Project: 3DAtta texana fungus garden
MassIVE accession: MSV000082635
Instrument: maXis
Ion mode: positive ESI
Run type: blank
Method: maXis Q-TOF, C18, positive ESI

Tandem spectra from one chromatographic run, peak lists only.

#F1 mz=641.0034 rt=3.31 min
[212.102,6]
[251.069,5]
[311.941,8]
[313.074,5]
[419.918,5]
[434.950,5]
[443.135,5]
[446.497,5]
[458.881,5]
[473.206,7]
[481.797,5]
[518.006,5]
[538.243,5]
[540.009,8]
[595.262,6]
[602.022,100]
[603.045,12]
[619.976,5]
[631.005,11]
[637.963,14]
[639.398,5]
[641.006,26]

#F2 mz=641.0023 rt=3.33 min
[197.127,6]
[301.052,8]
[359.175,6]
[413.019,7]
[413.186,7]
[455.944,6]
[484.715,7]
[518.001,7]
[537.989,6]
[541.846,6]
[550.685,7]
[569.911,6]
[579.347,8]
[581.279,8]
[582.030,12]
[583.015,7]
[597.346,6]
[602.026,100]
[602.964,6]
[603.027,32]
[622.050,10]
[640.998,23]

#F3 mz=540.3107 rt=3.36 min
[142.103,10]
[155.119,22]
[183.118,11]
[195.109,13]
[199.105,18]
[200.140,57]
[207.096,10]
[215.136,100]
[230.112,11]
[236.186,11]
[254.151,10]
[308.196,41]
[312.195,12]
[314.161,11]
[316.176,12]
[316.211,15]
[331.184,11]
[392.233,11]
[426.280,10]
[440.031,10]
[509.308,25]
[537.304,28]

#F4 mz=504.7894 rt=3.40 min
[101.069,8]
[133.056,7]
[138.076,8]
[167.115,8]
[169.133,7]
[197.128,7]
[198.125,12]
[213.089,27]
[226.120,19]
[230.113,100]
[231.012,7]
[243.140,8]
[267.123,10]
[292.164,8]
[307.180,9]
[309.182,10]
[315.172,7]
[325.185,11]
[339.205,16]
[354.165,14]
[371.180,8]
[468.233,30]

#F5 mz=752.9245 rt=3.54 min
[129.058,12]
[215.139,100]
[226.116,14]
[230.118,10]
[316.184,18]
[324.184,10]
[340.156,12]
[341.159,17]
[425.259,13]
[453.244,30]
[522.268,14]
[540.272,12]
[620.347,12]
[622.033,31]
[623.019,9]
[635.352,30]
[636.335,26]
[638.356,21]
[639.357,13]
[653.360,50]
[654.362,33]
[731.937,9]

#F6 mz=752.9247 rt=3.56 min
[129.053,36]
[215.141,100]
[216.145,11]
[312.173,9]
[316.197,10]
[340.160,16]
[453.233,11]
[523.289,10]
[537.330,10]
[545.806,14]
[550.286,10]
[602.020,10]
[620.334,13]
[622.025,36]
[635.349,23]
[636.335,11]
[636.363,14]
[643.873,9]
[644.014,21]
[653.382,30]
[655.376,8]
[713.977,11]

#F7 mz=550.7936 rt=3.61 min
[95.088,7]
[136.078,13]
[155.079,7]
[183.149,14]
[213.090,13]
[215.153,6]
[217.133,23]
[230.115,100]
[235.145,19]
[245.127,12]
[252.136,13]
[263.139,7]
[264.143,7]
[337.221,21]
[338.225,15]
[360.202,7]
[365.220,46]
[399.209,10]
[463.276,6]
[469.256,6]
[494.007,7]
[548.046,7]

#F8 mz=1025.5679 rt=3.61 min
[126.056,8]
[199.142,5]
[245.117,16]
[289.133,5]
[338.135,5]
[342.182,9]
[355.162,12]
[356.142,7]
[455.267,12]
[457.276,5]
[583.318,20]
[584.334,13]
[653.393,6]
[682.387,5]
[753.462,7]
[781.465,66]
[782.476,19]
[783.486,9]
[827.432,100]
[828.434,48]
[829.458,9]
[1025.567,41]

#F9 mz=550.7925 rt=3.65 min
[115.089,11]
[133.063,7]
[155.081,14]
[180.113,8]
[187.095,8]
[213.085,18]
[217.136,19]
[230.113,100]
[231.111,7]
[235.143,19]
[240.170,16]
[245.127,10]
[252.133,11]
[253.134,9]
[263.137,16]
[293.151,8]
[337.231,34]
[338.219,7]
[362.136,8]
[365.222,18]
[366.222,13]
[399.207,12]

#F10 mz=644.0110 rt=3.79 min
[119.084,6]
[140.073,5]
[191.102,5]
[239.904,5]
[267.106,5]
[293.130,5]
[330.937,6]
[381.238,5]
[388.982,5]
[458.992,5]
[540.002,5]
[540.045,5]
[542.001,9]
[582.020,13]
[583.018,6]
[602.022,46]
[603.020,19]
[604.027,7]
[617.970,6]
[639.975,8]
[641.005,9]
[644.012,100]

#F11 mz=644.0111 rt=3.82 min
[153.093,9]
[185.162,8]
[215.057,10]
[230.114,15]
[243.070,10]
[244.131,13]
[291.212,8]
[292.987,9]
[318.989,8]
[364.137,8]
[398.952,9]
[438.270,10]
[455.990,8]
[486.042,8]
[540.011,14]
[561.999,10]
[581.660,10]
[602.016,65]
[602.196,9]
[603.029,23]
[637.981,9]
[644.012,100]

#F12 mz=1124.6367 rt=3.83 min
[302.898,6]
[342.183,18]
[344.183,16]
[455.272,6]
[472.248,9]
[486.272,8]
[555.349,7]
[583.324,48]
[584.336,7]
[585.321,7]
[653.395,7]
[654.397,7]
[781.458,53]
[782.465,28]
[783.451,9]
[809.412,6]
[829.423,6]
[830.475,7]
[926.497,100]
[927.509,62]
[928.484,14]
[1124.637,91]

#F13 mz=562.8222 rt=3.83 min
[118.090,21]
[120.080,28]
[171.145,39]
[199.110,45]
[199.144,19]
[214.142,17]
[227.103,94]
[229.118,40]
[245.130,54]
[292.167,25]
[342.181,45]
[344.181,100]
[345.182,32]
[359.209,17]
[391.213,25]
[427.267,32]
[455.267,69]
[456.265,29]
[472.284,24]
[473.297,22]
[486.277,23]
[555.326,19]

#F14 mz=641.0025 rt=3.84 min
[135.119,6]
[203.048,9]
[208.963,6]
[237.083,6]
[244.122,7]
[259.083,6]
[259.108,6]
[297.100,6]
[333.055,6]
[340.071,9]
[413.281,9]
[415.976,6]
[418.112,7]
[435.842,8]
[439.044,9]
[443.118,7]
[518.132,6]
[538.017,11]
[602.022,100]
[603.020,19]
[605.245,7]
[641.006,9]

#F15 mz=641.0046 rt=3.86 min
[171.146,5]
[213.005,5]
[244.130,6]
[267.214,5]
[279.134,6]
[351.949,5]
[398.694,8]
[415.959,6]
[446.215,5]
[455.981,5]
[478.000,9]
[492.665,5]
[562.012,12]
[568.025,5]
[602.026,100]
[602.100,5]
[603.025,14]
[621.119,6]
[625.351,5]
[638.846,6]
[639.363,5]
[641.003,20]

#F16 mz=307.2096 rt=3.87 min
[121.015,18]
[122.022,7]
[137.008,7]
[151.036,7]
[153.003,18]
[155.020,21]
[157.025,7]
[171.014,100]
[172.022,11]
[173.012,9]
[173.033,11]
[173.069,9]
[183.064,8]
[187.100,13]
[190.036,10]
[197.094,10]
[205.118,10]
[210.087,7]
[214.040,9]
[223.119,16]
[234.879,8]
[304.185,9]

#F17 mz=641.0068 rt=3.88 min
[153.020,11]
[155.100,7]
[183.024,5]
[209.049,5]
[217.054,6]
[229.141,5]
[284.893,5]
[287.095,6]
[293.219,5]
[295.131,6]
[317.060,6]
[328.000,6]
[331.178,5]
[452.205,5]
[523.076,6]
[560.878,6]
[562.008,6]
[582.017,15]
[602.022,100]
[603.013,10]
[630.995,6]
[641.011,8]

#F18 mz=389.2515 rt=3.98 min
[125.057,5]
[125.095,6]
[133.060,7]
[149.024,24]
[159.080,5]
[167.029,7]
[173.122,5]
[177.130,5]
[213.163,5]
[218.105,6]
[221.060,5]
[235.949,9]
[237.087,6]
[242.906,6]
[245.012,6]
[287.113,6]
[301.084,5]
[320.981,5]
[387.103,5]
[387.236,16]
[387.338,7]
[389.252,100]

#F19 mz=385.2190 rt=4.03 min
[95.075,7]
[117.997,7]
[135.122,11]
[174.130,7]
[182.124,6]
[194.856,7]
[208.073,10]
[209.216,8]
[217.160,9]
[229.032,5]
[231.064,6]
[231.998,5]
[257.120,7]
[266.991,6]
[283.073,8]
[299.052,6]
[314.910,8]
[323.228,7]
[324.190,5]
[329.946,5]
[362.979,7]
[385.220,100]

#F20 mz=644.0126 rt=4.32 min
[111.080,22]
[161.098,10]
[189.116,9]
[190.047,8]
[209.116,53]
[239.149,8]
[290.011,15]
[297.990,10]
[302.124,9]
[319.937,8]
[351.176,8]
[394.094,11]
[458.004,8]
[470.042,12]
[540.013,10]
[582.009,13]
[602.022,92]
[603.014,11]
[605.123,8]
[637.968,10]
[640.980,9]
[644.010,100]

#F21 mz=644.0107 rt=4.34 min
[95.053,10]
[107.056,7]
[111.080,16]
[125.996,8]
[133.063,10]
[135.083,21]
[143.067,15]
[173.086,7]
[209.116,100]
[227.127,9]
[257.157,6]
[333.167,13]
[349.056,8]
[478.958,6]
[498.982,6]
[537.231,8]
[560.260,7]
[602.032,58]
[602.232,8]
[603.024,18]
[639.984,8]
[644.010,52]

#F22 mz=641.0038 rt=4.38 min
[115.077,11]
[118.002,9]
[133.082,14]
[164.097,12]
[177.117,8]
[179.081,9]
[348.013,8]
[412.229,10]
[469.013,11]
[478.677,9]
[537.953,10]
[538.008,17]
[539.989,9]
[542.011,10]
[559.020,8]
[581.010,10]
[599.125,8]
[602.025,100]
[603.023,31]
[622.038,13]
[639.036,8]
[641.006,20]

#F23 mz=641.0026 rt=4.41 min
[120.977,7]
[133.091,7]
[151.108,8]
[158.899,7]
[167.023,10]
[222.088,9]
[242.985,10]
[251.019,8]
[310.990,8]
[316.931,8]
[340.982,6]
[345.103,7]
[371.968,7]
[436.977,8]
[456.006,8]
[463.047,7]
[509.989,8]
[582.014,22]
[602.023,100]
[603.062,10]
[621.041,10]
[641.008,29]

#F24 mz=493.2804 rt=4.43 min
[99.083,2]
[107.052,3]
[135.080,88]
[136.082,9]
[137.087,2]
[139.038,2]
[161.096,13]
[173.098,5]
[175.108,2]
[191.102,2]
[203.143,2]
[209.116,100]
[210.122,16]
[217.137,2]
[231.073,2]
[239.085,3]
[241.124,3]
[278.965,2]
[311.036,2]
[325.195,2]
[368.978,2]
[394.261,2]

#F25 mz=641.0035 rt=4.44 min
[152.892,9]
[169.014,11]
[181.123,8]
[266.115,9]
[275.050,8]
[312.988,10]
[328.174,11]
[334.062,9]
[390.032,10]
[434.009,8]
[518.003,8]
[521.068,8]
[525.072,8]
[529.095,9]
[540.016,12]
[568.994,9]
[581.018,8]
[602.020,100]
[603.045,20]
[605.045,8]
[624.396,9]
[641.000,20]

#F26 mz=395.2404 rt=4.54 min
[149.017,7]
[185.051,6]
[189.125,5]
[208.880,5]
[235.136,6]
[251.123,7]
[261.043,7]
[283.019,7]
[285.000,6]
[285.991,7]
[305.035,5]
[312.985,7]
[317.975,6]
[321.168,5]
[331.211,5]
[334.151,5]
[335.217,5]
[337.217,6]
[347.177,6]
[376.216,8]
[379.214,6]
[395.241,100]

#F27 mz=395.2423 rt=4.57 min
[114.056,9]
[123.084,10]
[136.994,7]
[138.986,5]
[143.998,5]
[155.066,7]
[167.017,8]
[181.018,7]
[185.044,5]
[201.140,6]
[221.019,6]
[224.006,5]
[228.045,5]
[235.131,7]
[244.993,5]
[245.047,5]
[254.166,6]
[295.043,5]
[339.005,4]
[352.995,5]
[377.184,6]
[395.241,100]

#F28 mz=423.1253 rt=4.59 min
[105.072,10]
[109.067,8]
[116.000,12]
[157.010,7]
[165.128,7]
[173.119,9]
[184.031,10]
[185.123,7]
[227.027,8]
[239.176,6]
[245.108,6]
[250.932,6]
[271.084,5]
[294.084,6]
[294.999,5]
[298.038,5]
[298.097,6]
[299.079,8]
[305.041,6]
[333.129,79]
[421.196,7]
[423.122,100]

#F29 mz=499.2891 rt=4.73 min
[95.049,5]
[111.082,8]
[153.088,6]
[154.937,6]
[155.068,5]
[186.934,5]
[223.091,5]
[232.136,5]
[250.118,5]
[289.108,6]
[348.997,5]
[350.069,6]
[383.202,11]
[385.061,6]
[409.207,6]
[428.263,6]
[457.106,7]
[459.275,6]
[479.313,5]
[480.481,9]
[497.260,7]
[499.286,100]

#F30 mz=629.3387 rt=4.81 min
[133.088,6]
[145.016,7]
[170.115,5]
[176.140,7]
[176.953,7]
[209.116,4]
[221.120,5]
[268.093,5]
[287.074,7]
[359.286,5]
[407.087,6]
[407.208,5]
[413.209,4]
[416.037,5]
[431.059,7]
[431.278,4]
[479.074,4]
[483.259,4]
[549.056,5]
[549.300,5]
[627.387,13]
[629.336,100]

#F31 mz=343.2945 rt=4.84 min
[97.101,3]
[101.949,3]
[105.035,4]
[108.086,3]
[109.099,4]
[121.064,3]
[153.088,3]
[162.920,4]
[182.122,3]
[183.177,12]
[184.175,3]
[186.083,3]
[189.122,3]
[201.033,2]
[203.033,3]
[213.112,3]
[227.057,3]
[233.017,2]
[239.740,3]
[240.232,100]
[241.234,31]
[242.233,5]

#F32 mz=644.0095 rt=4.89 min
[100.952,11]
[209.114,10]
[269.025,10]
[274.265,10]
[411.980,9]
[433.975,10]
[447.268,9]
[450.237,8]
[516.981,8]
[553.101,7]
[562.008,15]
[563.025,8]
[573.226,8]
[580.991,8]
[582.016,10]
[602.017,40]
[604.008,7]
[605.043,7]
[624.875,8]
[640.342,10]
[641.004,8]
[644.010,100]

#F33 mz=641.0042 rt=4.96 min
[102.066,25]
[133.087,26]
[146.007,20]
[191.129,27]
[191.956,20]
[209.114,27]
[221.143,21]
[252.085,23]
[303.279,19]
[323.026,19]
[370.107,21]
[377.257,22]
[389.226,19]
[448.955,21]
[518.004,24]
[552.981,22]
[602.017,100]
[603.030,47]
[604.014,25]
[606.991,21]
[622.038,24]
[638.378,31]

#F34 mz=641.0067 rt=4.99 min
[180.019,16]
[188.098,17]
[202.999,16]
[226.043,17]
[234.048,18]
[274.281,14]
[290.998,14]
[323.165,23]
[350.202,16]
[372.140,20]
[435.992,14]
[505.988,15]
[525.232,14]
[552.300,16]
[561.332,15]
[571.140,14]
[597.031,14]
[602.015,100]
[603.038,18]
[621.005,15]
[621.984,15]
[639.373,17]

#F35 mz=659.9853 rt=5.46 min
[99.041,3]
[107.047,6]
[107.113,4]
[115.050,4]
[135.081,100]
[136.084,8]
[137.093,4]
[156.895,3]
[173.097,10]
[174.101,4]
[207.102,5]
[209.117,90]
[210.120,16]
[241.198,4]
[246.119,4]
[319.153,3]
[325.181,36]
[326.180,4]
[366.981,3]
[378.462,4]
[493.258,60]
[494.263,10]

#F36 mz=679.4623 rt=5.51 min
[133.101,4]
[183.117,3]
[184.076,5]
[197.073,4]
[219.138,3]
[221.114,3]
[221.153,4]
[277.965,4]
[282.915,4]
[296.886,3]
[336.200,4]
[343.983,4]
[408.225,3]
[425.233,3]
[530.443,3]
[559.054,5]
[611.259,3]
[622.028,12]
[623.132,4]
[669.504,4]
[677.108,4]
[679.462,100]

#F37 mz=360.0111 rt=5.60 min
[108.093,62]
[125.982,77]
[135.077,72]
[159.030,94]
[193.082,83]
[217.125,82]
[250.969,84]
[274.953,63]
[276.154,61]
[278.001,83]
[288.202,69]
[290.929,84]
[297.999,86]
[319.153,72]
[327.998,87]
[337.125,60]
[340.000,100]

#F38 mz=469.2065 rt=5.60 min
[115.074,8]
[136.109,6]
[153.028,11]
[185.125,11]
[202.065,7]
[203.180,7]
[203.983,7]
[236.118,9]
[241.063,8]
[244.106,6]
[257.078,8]
[259.052,6]
[261.144,7]
[298.818,6]
[336.110,7]
[354.815,7]
[365.000,6]
[387.154,6]
[398.068,5]
[423.213,12]
[432.866,6]
[469.204,100]

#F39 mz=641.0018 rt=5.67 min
[107.084,21]
[229.155,20]
[230.013,18]
[233.121,18]
[259.220,20]
[301.132,22]
[302.225,22]
[330.198,19]
[349.161,20]
[352.268,19]
[367.022,23]
[403.056,20]
[409.262,18]
[416.988,18]
[419.255,19]
[474.546,19]
[585.299,18]
[602.025,100]
[622.026,25]
[625.389,20]
[638.327,22]
[639.456,24]

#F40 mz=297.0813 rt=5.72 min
[107.053,7]
[127.112,6]
[165.014,7]
[199.147,6]
[209.008,6]
[225.040,47]
[226.048,11]
[229.006,13]
[247.019,6]
[257.092,8]
[260.099,6]
[265.019,49]
[265.991,6]
[266.018,21]
[266.997,70]
[267.999,17]
[269.001,9]
[281.051,42]
[282.045,10]
[283.030,100]
[284.031,40]
[285.023,25]

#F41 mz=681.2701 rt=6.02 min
[109.100,7]
[115.096,7]
[184.021,7]
[188.907,7]
[230.164,6]
[246.058,8]
[316.197,6]
[363.069,7]
[369.252,7]
[373.188,7]
[465.017,8]
[478.001,7]
[518.016,6]
[539.232,7]
[590.255,10]
[591.263,17]
[591.314,7]
[622.038,27]
[632.995,6]
[635.260,10]
[635.341,7]
[681.274,100]

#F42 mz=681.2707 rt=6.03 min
[160.128,6]
[167.108,10]
[171.067,8]
[213.150,6]
[371.114,7]
[396.279,7]
[404.135,9]
[411.248,7]
[437.331,6]
[440.068,7]
[509.000,7]
[540.008,10]
[540.950,7]
[558.014,6]
[573.161,6]
[576.769,6]
[591.272,21]
[592.285,10]
[602.078,7]
[622.027,21]
[676.991,7]
[681.272,100]

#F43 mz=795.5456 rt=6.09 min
[107.090,6]
[112.995,7]
[117.093,5]
[138.070,8]
[154.089,5]
[175.949,5]
[201.085,5]
[203.111,5]
[209.113,6]
[239.044,5]
[258.114,5]
[282.905,5]
[293.103,6]
[294.933,6]
[448.754,5]
[583.408,6]
[631.040,6]
[643.077,5]
[644.991,6]
[712.947,5]
[793.403,6]
[795.544,100]

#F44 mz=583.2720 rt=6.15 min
[115.108,9]
[123.122,11]
[125.060,9]
[134.069,10]
[143.044,13]
[161.061,10]
[192.840,9]
[193.083,9]
[203.151,12]
[305.138,11]
[312.890,12]
[357.909,9]
[376.974,9]
[416.296,11]
[457.978,12]
[458.191,10]
[465.077,10]
[475.995,12]
[495.007,10]
[557.994,10]
[575.056,12]
[583.270,100]

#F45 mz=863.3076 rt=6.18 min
[95.086,3]
[162.059,4]
[173.135,3]
[242.284,22]
[243.288,18]
[347.026,4]
[349.039,3]
[403.207,4]
[411.176,3]
[463.298,3]
[477.988,5]
[523.183,3]
[605.303,3]
[622.029,100]
[623.035,14]
[624.102,3]
[641.851,3]
[736.322,3]
[749.056,3]
[781.033,3]
[799.491,3]
[847.029,3]

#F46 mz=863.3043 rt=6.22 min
[97.112,4]
[145.101,3]
[161.055,3]
[165.127,3]
[177.025,3]
[183.035,3]
[205.079,4]
[242.282,31]
[243.264,3]
[243.293,4]
[246.137,3]
[440.268,3]
[479.988,3]
[525.328,3]
[558.017,3]
[596.232,3]
[622.027,100]
[623.029,18]
[624.050,6]
[641.108,4]
[785.001,3]
[861.492,3]

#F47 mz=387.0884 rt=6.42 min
[111.068,8]
[125.097,6]
[147.025,8]
[149.059,10]
[151.002,6]
[184.032,8]
[185.038,7]
[207.143,7]
[214.047,8]
[228.089,9]
[229.101,11]
[260.066,7]
[261.074,21]
[262.080,33]
[263.092,11]
[263.225,6]
[292.037,9]
[310.991,7]
[370.085,100]
[371.089,31]
[372.082,15]
[387.084,45]

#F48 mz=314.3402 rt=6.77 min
[100.036,8]
[105.072,9]
[107.088,13]
[172.208,9]
[175.075,8]
[184.068,7]
[200.151,8]
[202.106,6]
[215.183,7]
[234.205,10]
[246.066,6]
[261.157,7]
[289.164,8]
[296.330,13]
[312.322,8]
[314.342,100]

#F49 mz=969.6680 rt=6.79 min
[101.059,10]
[118.098,8]
[119.081,8]
[153.015,6]
[176.119,6]
[196.174,6]
[209.128,7]
[289.110,8]
[291.230,6]
[403.287,6]
[413.163,7]
[447.317,6]
[455.009,8]
[461.338,6]
[510.353,7]
[525.108,7]
[554.017,9]
[555.011,6]
[625.008,7]
[731.471,6]
[965.715,10]
[969.670,100]

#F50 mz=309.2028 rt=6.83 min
[121.015,57]
[121.055,25]
[133.099,34]
[137.013,68]
[153.001,100]
[155.020,90]
[162.970,40]
[171.013,99]
[172.014,34]
[172.996,25]
[173.015,56]
[179.152,52]
[213.116,29]
[216.863,36]
[218.880,30]
[223.121,43]
[224.119,37]
[233.150,27]
[240.125,29]
[247.097,30]
[262.141,34]
[309.201,37]

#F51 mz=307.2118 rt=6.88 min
[107.088,9]
[109.061,8]
[119.071,10]
[120.998,7]
[121.019,7]
[132.094,7]
[138.015,9]
[139.988,7]
[153.005,19]
[155.019,12]
[155.980,8]
[157.886,5]
[171.015,100]
[172.016,21]
[172.994,8]
[173.017,12]
[192.843,5]
[207.046,6]
[223.114,11]
[224.131,7]
[263.235,6]
[265.134,7]

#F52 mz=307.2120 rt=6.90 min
[121.014,33]
[137.009,18]
[137.963,7]
[148.901,7]
[151.082,8]
[153.004,31]
[155.019,7]
[156.016,7]
[171.014,100]
[172.017,8]
[173.009,7]
[178.037,9]
[199.087,7]
[200.826,7]
[204.175,8]
[221.097,7]
[239.112,16]
[261.100,7]
[270.962,9]
[277.865,7]
[305.137,8]
[305.194,7]

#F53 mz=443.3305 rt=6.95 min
[120.005,4]
[123.079,6]
[135.113,7]
[145.097,7]
[153.090,5]
[164.989,9]
[167.077,7]
[168.139,6]
[191.106,6]
[205.119,7]
[213.163,5]
[227.041,5]
[261.228,6]
[282.288,4]
[313.260,5]
[345.165,7]
[351.123,5]
[382.165,4]
[403.195,6]
[425.342,7]
[426.292,6]
[443.336,100]

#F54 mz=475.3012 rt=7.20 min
[96.087,7]
[121.016,7]
[123.081,7]
[139.021,8]
[147.118,9]
[183.060,8]
[183.080,6]
[187.022,8]
[202.106,6]
[224.113,9]
[227.107,8]
[251.048,81]
[252.051,10]
[273.269,7]
[307.111,100]
[308.117,20]
[309.117,8]
[325.134,7]
[363.171,80]
[364.173,13]
[419.116,7]
[473.272,11]

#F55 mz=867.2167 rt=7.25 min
[103.074,3]
[109.105,2]
[133.121,3]
[140.109,3]
[141.057,3]
[147.100,4]
[207.999,2]
[248.141,3]
[387.251,3]
[403.235,2]
[554.009,100]
[554.142,3]
[555.008,13]
[556.007,4]
[642.061,4]
[685.618,2]
[686.057,2]
[687.086,2]
[819.603,2]
[851.595,2]
[865.584,2]
[867.229,14]

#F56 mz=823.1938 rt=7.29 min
[97.065,7]
[103.077,7]
[125.062,6]
[237.153,6]
[257.136,6]
[259.195,6]
[292.112,5]
[296.952,7]
[358.108,5]
[420.302,5]
[449.117,5]
[462.008,7]
[495.392,6]
[554.010,100]
[555.015,17]
[555.361,7]
[556.008,7]
[602.387,5]
[622.035,6]
[686.099,5]
[821.523,10]
[823.199,7]

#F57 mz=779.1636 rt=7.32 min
[103.070,7]
[119.046,4]
[126.065,4]
[141.053,4]
[177.097,4]
[184.075,4]
[213.160,4]
[219.139,4]
[225.120,4]
[255.189,4]
[289.177,4]
[360.199,4]
[394.972,4]
[455.270,4]
[462.004,7]
[505.985,4]
[554.009,100]
[555.015,21]
[556.001,6]
[642.058,4]
[686.079,7]
[776.014,4]

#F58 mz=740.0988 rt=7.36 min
[110.060,4]
[118.088,3]
[138.092,6]
[154.080,4]
[185.078,14]
[189.149,3]
[201.127,3]
[202.079,11]
[242.134,18]
[299.139,4]
[300.284,3]
[307.153,4]
[312.204,3]
[388.257,5]
[407.210,4]
[418.054,3]
[419.282,5]
[482.188,3]
[483.230,3]
[599.507,4]
[738.484,4]
[740.098,100]

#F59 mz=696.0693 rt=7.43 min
[121.099,9]
[133.104,10]
[135.116,12]
[139.090,8]
[152.142,8]
[157.083,11]
[158.085,8]
[167.067,10]
[198.111,24]
[217.132,9]
[231.144,10]
[232.083,9]
[240.802,9]
[295.105,10]
[327.154,10]
[380.963,9]
[463.375,9]
[579.519,11]
[610.823,9]
[659.438,8]
[693.507,9]
[696.068,100]

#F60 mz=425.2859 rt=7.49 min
[97.062,4]
[110.070,5]
[119.086,5]
[122.104,4]
[125.060,5]
[137.127,3]
[155.071,4]
[165.100,4]
[166.098,5]
[171.013,4]
[172.136,5]
[208.949,4]
[211.140,3]
[252.126,4]
[263.987,3]
[275.101,3]
[283.269,5]
[326.849,4]
[329.176,3]
[340.226,4]
[423.381,5]
[425.289,100]
